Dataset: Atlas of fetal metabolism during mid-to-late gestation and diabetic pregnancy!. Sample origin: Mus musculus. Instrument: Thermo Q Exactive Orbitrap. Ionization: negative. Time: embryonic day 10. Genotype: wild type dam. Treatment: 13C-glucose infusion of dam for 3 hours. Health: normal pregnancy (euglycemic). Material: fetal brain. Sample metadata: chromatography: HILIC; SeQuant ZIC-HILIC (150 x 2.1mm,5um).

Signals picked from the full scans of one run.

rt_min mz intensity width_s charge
19.77 502.7582 1.3e4 18 -
19.77 436.7866 1.2e4 28 -
19.83 380.8206 2.0e4 49 -
19.83 396.7941 1.2e4 25 -
19.83 336.8072 1.2e4 25 -
19.89 376.7978 2.1e4 32 -
19.89 190.8903 1.5e4 49 -
19.89 276.8937 1.3e4 39 -
19.89 256.8944 1.1e4 28 -
19.89 280.8741 8.9e3 18 -
19.95 254.8615 3.1e4 42 -
19.95 360.8235 3.0e4 32 -
19.95 482.7597 1.5e4 28 -
19.95 442.7677 1.4e4 32 -
19.95 365.9649 1.3e4 35 -
19.95 420.8127 1.1e4 29 -
19.95 570.7247 1.0e4 21 -
19.95 266.8916 9.9e3 25 -
19.95 387.9472 9.8e3 21 -
19.95 306.8661 9.4e3 14 -
20.01 256.8625 2.1e4 29 -
20.01 320.8326 2.0e4 29 -
20.01 364.8469 2.0e4 36 -
20.01 426.7933 1.8e4 29 -
20.01 324.8544 1.5e4 42 -
20.01 343.9573 1.4e4 28 -
20.01 388.8501 1.3e4 36 -
20.01 332.8637 1.3e4 22 -
20.01 466.7857 1.2e4 29 -
20.01 269.8787 1.2e4 25 -
20.01 404.8388 1.1e4 18 -
20.01 486.7838 1.1e4 18 -
20.01 409.9288 1.0e4 22 -
20.01 101.9792 9.4e3 78 -
20.07 282.9017 4.0e4 43 -
20.07 278.8762 3.7e4 32 -
20.07 432.8137 2.2e4 32 -
20.07 187.9327 1.7e4 32 -
20.07 410.8207 1.7e4 39 -
20.07 306.0017 1.2e4 50 -
20.07 296.8547 1.1e4 25 -
20.07 246.9027 1.1e4 46 -
20.07 205.9153 9.7e3 25 -
20.07 378.7998 9.2e3 18 -
20.12 244.9045 1.4e5 46 -
20.12 262.9022 4.8e4 39 -
20.12 210.9247 3.8e4 39 -
20.12 344.8495 3.0e4 43 -
20.12 222.9094 2.7e4 32 -
20.12 270.8918 2.6e4 64 -
20.12 250.9174 2.2e4 50 -
20.12 240.8886 2.0e4 53 -
20.12 327.9834 2.0e4 46 -
20.12 304.8590 1.7e4 43 -
20.12 240.9206 1.3e4 61 -
20.12 196.9305 1.2e4 43 -
20.12 348.8730 1.2e4 78 -
20.12 192.9143 1.1e4 53 -
20.12 450.8127 9.3e3 32 -
20.12 308.8805 9.2e3 53 -
20.12 368.8400 9.0e3 21 -
20.18 310.8761 6.3e4 53 -
20.18 238.8876 4.6e4 61 -
20.18 174.9164 2.4e4 43 -
20.18 78.9574 2.2e4 258 -
20.18 287.9913 1.6e4 36 -
20.18 393.9548 1.5e4 53 -
20.18 280.8810 1.3e4 39 -
20.18 349.9912 9.8e3 36 -
20.18 371.9732 9.3e3 32 -
20.25 350.8685 2.7e4 50 -
20.25 288.8941 2.7e4 75 -
20.25 328.8767 2.4e4 168 -
20.25 442.8272 9.0e3 57 -
20.30 322.8696 1.1e4 50 -
20.30 368.8665 8.9e3 50 -
20.36 182.9383 2.0e4 50 -
20.36 334.8947 1.8e4 78 -
20.36 416.8400 1.5e4 50 -
20.36 370.8503 9.5e3 92 -
20.42 188.9377 1.5e5 195 -
20.42 140.9764 9.0e4 195 -
20.42 206.9483 6.1e4 199 -
20.48 122.9659 2.0e5 199 -
20.48 228.9306 1.0e5 188 -
20.48 166.9557 6.4e4 202 -
20.48 162.9586 4.7e4 175 -
20.48 316.8909 1.3e4 172 -
20.54 266.9280 3.9e4 158 -
20.54 184.9516 1.5e4 98 -
20.54 272.9209 1.0e4 131 -
20.54 298.9389 8.9e3 144 -
20.60 166.0601 1.0e4 64 -
20.66 234.9435 4.0e4 158 -
20.72 294.9021 3.3e4 181 -
20.77 394.8465 1.2e4 158 -
20.77 264.9071 1.2e4 168 -
20.84 200.9558 8.3e4 158 -
20.84 312.9004 2.4e4 158 -
20.84 300.9151 1.7e4 155 -
